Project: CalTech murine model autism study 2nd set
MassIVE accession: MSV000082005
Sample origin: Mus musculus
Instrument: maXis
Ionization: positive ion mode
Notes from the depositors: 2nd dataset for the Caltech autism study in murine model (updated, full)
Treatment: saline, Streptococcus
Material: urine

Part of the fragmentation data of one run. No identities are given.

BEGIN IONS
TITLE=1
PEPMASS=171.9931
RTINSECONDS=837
148.9772 100
150.0150 88
130.9673 51
148.0192 51
131.9315 47
130.0096 24
113.9407 24
117.9806 23
167.9516 22
149.9399 21
125.9634 19
158.9637 19
147.9700 17
149.9212 17
167.9733 17
131.9728 16
146.9955 16
160.9790 16
104.0083 15
132.0017 15
131.0636 15
149.9881 15
146.9575 14
163.9416 14
114.9750 13
150.9664 13
161.9710 13
154.9632 13
END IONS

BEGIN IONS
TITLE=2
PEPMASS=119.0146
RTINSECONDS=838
108.0149 100
107.0176 36
117.0187 16
113.9633 12
107.9721 5
109.0155 5
119.0120 5
95.9399 5
76.9310 5
99.0142 5
114.9799 5
90.0388 4
112.9539 4
78.9294 3
99.9594 3
103.9566 3
108.9575 2
END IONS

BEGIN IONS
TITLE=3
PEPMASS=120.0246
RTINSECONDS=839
108.0155 100
97.0119 9
113.9634 9
120.0272 6
96.9927 6
111.9617 5
99.0081 4
118.0374 4
97.9528 3
114.9558 3
112.9800 3
118.0234 3
END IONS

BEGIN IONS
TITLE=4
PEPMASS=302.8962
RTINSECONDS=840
253.8808 100
226.8886 67
281.8755 59
276.8978 57
280.8701 45
208.8837 41
274.9032 33
195.8744 32
298.8745 31
223.8684 30
215.9029 27
279.8956 23
252.8876 23
254.8981 22
257.9202 20
197.8889 20
282.8855 17
238.8740 17
191.8846 16
253.9112 15
179.8739 15
296.8861 15
299.8971 14
272.8622 13
281.9162 13
217.8620 13
278.9140 13
164.8892 12
END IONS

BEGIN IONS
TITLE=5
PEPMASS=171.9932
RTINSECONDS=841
148.9769 100
150.0150 40
148.0186 34
130.9651 27
159.9680 16
132.0040 14
113.9598 13
125.9592 12
94.0115 11
155.9731 11
131.9336 11
130.0078 10
92.9670 10
78.9984 9
152.9225 9
114.9691 9
146.9628 9
117.9451 8
132.9558 8
136.9714 8
104.9530 8
147.9432 8
102.9366 7
131.9761 6
151.0655 6
117.9772 5
150.9689 5
144.9671 4
END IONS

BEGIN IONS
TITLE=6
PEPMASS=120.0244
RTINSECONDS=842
108.0152 100
90.9481 10
97.0035 8
113.9628 8
109.0109 6
120.0266 6
111.0225 5
99.0082 5
117.0138 5
106.0128 4
74.9531 4
113.9438 3
96.0079 2
END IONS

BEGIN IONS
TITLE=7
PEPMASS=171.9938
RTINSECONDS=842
148.9766 100
150.0121 64
148.0175 35
149.9382 35
130.9641 25
133.9778 13
90.9522 13
132.0067 13
113.9590 12
132.9690 12
78.9972 10
112.9779 10
130.0080 10
137.9609 10
152.9336 10
108.9633 9
126.9668 9
132.9321 9
143.9611 8
85.0653 7
154.9097 7
131.9660 7
125.9635 7
149.9898 6
141.9792 6
125.9836 5
166.9880 4
END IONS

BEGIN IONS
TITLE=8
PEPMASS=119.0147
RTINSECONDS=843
108.0154 100
107.0158 40
116.9738 13
90.9466 10
76.9304 9
96.0087 9
85.0065 8
96.9409 8
89.9632 7
106.0076 7
117.0203 7
108.9590 7
99.0120 6
78.9827 6
85.9398 5
END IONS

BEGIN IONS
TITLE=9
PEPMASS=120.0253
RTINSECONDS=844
108.0157 100
99.0098 8
117.9622 8
78.9810 6
117.0152 5
118.0221 5
107.9803 5
97.0102 4
113.9470 2
END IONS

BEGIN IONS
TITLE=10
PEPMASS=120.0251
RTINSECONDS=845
108.0170 100
113.9646 15
106.0160 6
115.0096 6
90.9045 6
78.9863 5
117.0008 5
114.9774 4
93.9643 3
END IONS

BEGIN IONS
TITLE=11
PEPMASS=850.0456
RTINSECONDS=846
808.0009 100
850.0520 32
675.9803 17
809.0272 13
523.9535 7
563.9686 6
246.9236 6
319.9261 6
655.9708 6
808.9750 6
810.0081 5
693.9908 5
527.0925 5
789.0886 5
726.6912 4
357.9590 4
624.6491 4
248.9207 4
425.7546 4
717.0851 4
245.9320 4
418.2115 4
302.9525 4
316.7989 4
623.0455 4
695.9798 4
703.6177 4
258.9588 3
END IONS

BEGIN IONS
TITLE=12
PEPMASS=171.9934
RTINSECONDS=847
148.9779 100
150.0133 56
132.0073 22
107.9479 18
148.0216 18
126.9686 11
131.8424 11
161.0395 11
111.9638 10
151.9872 10
115.9786 9
131.9317 9
158.9622 9
114.9653 9
136.9951 8
130.1677 8
130.9653 8
143.9970 8
167.9743 7
166.0012 7
147.9844 7
130.0100 6
150.9413 6
90.9009 5
84.9609 4
112.9517 4
134.9827 4
END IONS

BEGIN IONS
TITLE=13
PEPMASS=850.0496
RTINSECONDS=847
808.0019 100
850.0562 21
809.0165 9
245.9397 8
675.9792 7
563.9703 7
655.9880 7
158.9613 7
809.9989 6
320.9186 5
807.8829 5
650.5145 5
807.3024 5
543.9553 5
694.0170 5
246.9205 5
388.9863 5
749.7151 5
807.8488 4
246.8240 4
480.2650 4
810.0681 4
597.8735 4
772.1194 4
807.7333 4
185.9352 4
277.9631 4
237.9458 3
END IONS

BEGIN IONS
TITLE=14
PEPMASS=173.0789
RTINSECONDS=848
150.0149 100
173.0797 74
132.0062 47
148.9776 38
149.9400 25
114.0950 18
126.9254 17
131.9278 16
107.9475 16
127.9636 13
137.9662 13
88.0152 13
155.9732 12
90.9051 11
115.9577 11
104.0079 11
130.9586 10
126.9942 10
146.9801 10
151.0231 10
143.9942 9
155.1032 9
106.9914 9
149.9843 9
135.9214 9
150.9717 9
154.9706 9
133.9237 8
END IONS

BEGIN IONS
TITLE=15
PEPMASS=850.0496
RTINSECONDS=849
808.0016 100
850.0418 25
808.9982 15
675.9793 8
807.9139 6
848.0356 5
655.9682 5
245.9401 5
700.3655 5
245.0194 4
567.8696 4
622.0374 4
610.7336 4
738.1946 4
637.7053 4
523.9565 4
458.6720 4
712.2051 4
431.9392 3
537.2004 3
564.9745 3
185.9470 3
337.9459 3
326.9617 3
486.1130 3
637.7911 3
802.9088 3
299.9259 3
END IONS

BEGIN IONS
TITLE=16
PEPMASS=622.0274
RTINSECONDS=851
622.0292 100
331.9467 10
539.9975 9
393.9689 9
152.9763 8
244.9261 8
246.9174 7
474.0046 7
484.2410 6
202.9766 6
228.9114 6
329.9602 5
210.9755 5
309.9500 5
123.9951 5
210.9218 5
317.7245 4
453.2015 4
556.2687 4
266.9129 4
351.9630 4
435.2451 4
498.9821 4
530.7651 4
603.6786 4
368.6716 4
574.4666 4
170.9685 4
END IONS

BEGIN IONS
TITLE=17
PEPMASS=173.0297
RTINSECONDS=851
150.0143 100
148.9807 38
132.0048 31
160.9887 27
104.0140 16
107.9509 13
149.1569 13
149.9396 13
149.9656 13
155.0171 11
131.9346 11
122.0169 10
148.0047 10
156.9689 10
150.9420 9
108.9606 8
169.9557 8
89.9387 5
143.9956 5
END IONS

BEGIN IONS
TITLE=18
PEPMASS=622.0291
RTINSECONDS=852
622.0283 100
540.0032 11
206.9817 8
287.9447 8
246.9160 7
475.9949 7
247.9376 6
129.9330 6
292.9347 6
391.9657 6
456.6940 6
531.7343 6
413.9832 6
477.7531 5
238.9810 5
591.6442 5
584.6484 5
538.9040 5
245.9356 4
348.7175 4
212.9115 4
489.7173 4
210.9198 4
421.0170 4
229.9177 4
246.1197 4
337.8902 4
530.6929 4
END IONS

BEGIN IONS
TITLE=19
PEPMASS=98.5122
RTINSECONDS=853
87.0043 100
96.0088 99
95.0113 23
94.9160 7
90.9513 6
86.0000 6
82.0673 4
96.0472 3
END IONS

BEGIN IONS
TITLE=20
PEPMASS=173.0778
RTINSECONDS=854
150.0143 100
148.9784 45
173.0783 38
132.0049 37
84.9596 17
143.9969 17
153.0152 11
89.9400 11
122.0171 11
113.9410 8
162.0089 8
131.9487 8
154.9669 8
150.9878 7
131.9274 7
149.9389 7
152.1023 7
149.9714 7
144.9848 6
124.9556 6
155.9748 6
107.9505 6
166.9753 6
104.0087 5
END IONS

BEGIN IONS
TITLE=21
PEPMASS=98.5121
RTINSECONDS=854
96.0097 100
87.0043 86
86.0085 8
88.0237 4
96.9995 4
95.0133 3
END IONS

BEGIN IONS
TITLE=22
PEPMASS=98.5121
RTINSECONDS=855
96.0110 100
87.0039 56
86.9825 8
95.0133 8
96.0470 6
90.9496 4
90.0095 4
77.9992 3
94.0406 3
END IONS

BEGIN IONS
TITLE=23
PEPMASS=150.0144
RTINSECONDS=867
150.0127 100
132.0045 29
128.0198 13
131.9406 11
133.9448 11
146.9623 11
147.0016 10
110.0102 9
88.0144 7
105.0311 6
127.9272 5
END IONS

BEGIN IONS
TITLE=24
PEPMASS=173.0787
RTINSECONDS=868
150.0137 100
173.0781 33
148.9754 22
150.9743 22
149.9430 15
126.9599 13
166.9849 12
167.9690 12
151.9848 11
125.9883 11
130.9697 11
149.9255 11
90.9743 11
114.9392 10
127.9657 9
113.0222 8
132.0019 8
147.9623 8
149.9863 7
150.9429 5
END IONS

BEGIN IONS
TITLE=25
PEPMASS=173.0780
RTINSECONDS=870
173.0811 100
150.0158 67
148.9746 44
132.0033 19
122.0176 15
162.0123 15
115.9573 12
126.9953 12
131.9301 11
149.9594 11
150.9760 11
168.0261 11
149.9803 9
110.9719 9
112.9561 8
167.9495 7
155.9518 7
126.9507 6
END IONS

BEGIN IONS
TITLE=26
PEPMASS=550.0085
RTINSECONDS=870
526.9881 100
538.4965 48
115.9613 27
342.9185 26
527.9821 26
247.9309 21
527.4929 20
452.2828 17
524.5264 17
518.2971 16
264.8780 15
490.7624 15
452.7314 13
489.8162 13
490.1259 13
526.8656 12
527.0294 12
446.5268 11
464.7849 11
472.8424 11
253.9247 10
483.8354 10
418.7946 10
131.9741 9
195.0237 9
286.9907 9
210.9548 8
286.9135 8
END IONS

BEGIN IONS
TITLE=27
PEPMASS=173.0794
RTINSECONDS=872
150.0125 100
84.9594 35
148.9781 33
132.0032 31
131.9299 29
130.9642 15
130.9507 14
149.9342 12
149.9650 10
148.9534 10
151.9248 9
167.9456 8
126.9526 7
128.0159 7
166.9854 7
169.9480 6
143.1054 5
143.9919 5
END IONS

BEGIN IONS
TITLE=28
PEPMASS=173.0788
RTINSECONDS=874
150.0157 100
173.0786 55
132.0040 25
148.9752 17
125.9887 15
149.9837 14
160.9862 11
151.9683 10
126.9689 9
131.9702 9
144.9827 8
148.9576 8
143.9945 8
170.0611 8
115.0384 7
150.9759 7
113.9654 6
84.9522 6
85.9665 6
150.8209 4
END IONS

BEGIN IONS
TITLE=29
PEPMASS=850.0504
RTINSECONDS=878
807.9999 100
850.0460 28
809.0034 12
675.9921 8
431.9482 8
359.9510 6
415.0646 6
236.9871 6
185.9474 6
348.9728 5
509.1356 5
807.0599 5
211.9316 4
563.9182 4
704.6965 4
695.9698 4
676.9017 4
266.9381 4
509.7507 4
368.8417 4
245.9415 3
417.8145 3
655.2496 3
248.9164 3
319.9331 3
563.9696 3
809.9927 3
244.9952 3
END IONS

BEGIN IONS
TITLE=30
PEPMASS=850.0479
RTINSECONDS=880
807.9981 100
850.0461 71
809.0057 20
143.0510 10
720.1797 6
543.9546 6
745.8860 5
319.9247 5
568.7955 4
277.9547 4
744.1640 4
650.7635 4
675.9617 4
729.7682 4
391.1986 4
539.3585 4
749.0613 4
175.9682 4
746.7098 4
245.9424 4
596.3336 4
602.6317 4
693.9897 4
474.7048 3
655.9023 3
686.7189 3
731.7825 3
746.2887 3
END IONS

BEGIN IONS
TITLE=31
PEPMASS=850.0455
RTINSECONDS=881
808.0051 100
850.0391 33
808.9988 17
675.9846 13
431.9523 9
563.9744 9
245.9372 7
725.1741 7
663.7540 5
744.9267 5
332.2195 5
613.8560 5
620.3873 5
291.9478 5
331.2123 4
509.9593 4
654.6954 4
807.6934 4
271.9299 4
716.6812 4
128.8874 4
144.0482 4
332.9772 4
693.9806 4
727.9986 4
412.9213 4
563.8961 4
618.6230 4
END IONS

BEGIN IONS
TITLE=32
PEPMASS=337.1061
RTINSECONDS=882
337.1020 100
292.8781 14
153.1701 12
315.1446 11
243.9042 10
298.3521 10
319.2838 9
297.8631 8
303.1043 8
315.8935 8
319.8830 8
175.1310 7
335.0152 7
205.0166 7
254.8825 6
295.9115 6
316.8135 6
332.8661 6
214.8732 6
332.8292 6
314.9303 6
235.8343 5
312.2426 4
END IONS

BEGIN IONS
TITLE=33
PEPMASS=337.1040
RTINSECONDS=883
337.1035 100
167.9221 18
174.9005 15
277.8924 14
207.8831 14
315.3856 13
293.9464 11
297.8557 11
311.8612 9
200.0274 8
183.9131 8
299.3597 8
193.0330 8
268.8545 7
186.8803 7
END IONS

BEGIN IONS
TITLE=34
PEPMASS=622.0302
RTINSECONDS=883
622.0306 100
245.9365 16
540.0069 13
476.9657 12
285.9445 8
287.9505 8
565.0054 8
269.9337 8
266.9407 6
201.9984 6
548.9543 6
290.9848 6
498.6607 6
125.9890 5
246.9192 5
439.2352 5
396.6983 5
446.8084 5
495.2869 5
210.9161 5
221.8638 5
475.9657 5
206.9728 5
260.8732 5
270.0347 5
336.9502 5
232.9879 4
393.9764 4
END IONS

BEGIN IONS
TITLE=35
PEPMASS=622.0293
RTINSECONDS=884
622.0308 100
558.0262 11
206.9692 7
331.9534 7
540.0194 7
267.9384 6
415.9648 6
582.7958 6
439.7731 6
264.8368 6
574.6923 6
413.9711 5
414.9757 5
289.9401 5
434.7278 5
353.9338 5
332.9403 4
349.9469 4
532.7316 4
556.7592 4
353.0924 4
245.9927 4
272.9341 4
456.8586 4
476.9665 4
168.0024 4
185.9523 4
241.9427 4
END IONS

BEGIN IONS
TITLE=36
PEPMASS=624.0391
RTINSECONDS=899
622.0248 100
204.9781 14
245.9305 12
265.9441 10
393.9694 9
267.9451 8
264.9382 8
308.9393 8
329.9566 8
411.9920 7
246.9240 7
254.9238 6
287.9540 6
331.9499 6
164.9565 6
522.3060 6
290.0044 6
229.9181 6
332.9343 6
333.9490 6
373.7810 6
455.9895 6
185.9552 5
573.7153 5
266.9478 5
351.9563 5
473.6648 5
173.9672 5
END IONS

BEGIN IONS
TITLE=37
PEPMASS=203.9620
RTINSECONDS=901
181.9505 100
163.9401 85
128.9506 57
114.9722 49
178.9698 28
146.9608 27
186.9546 21
145.9319 18
161.9435 14
160.9605 13
116.9718 13
161.9684 11
113.9625 10
176.9738 9
135.9457 9
131.9722 9
153.9581 9
150.9803 8
158.9620 8
119.9509 7
124.9666 7
112.9743 7
129.9503 7
184.9666 6
134.9853 6
89.9414 6
179.9577 6
182.9488 6
END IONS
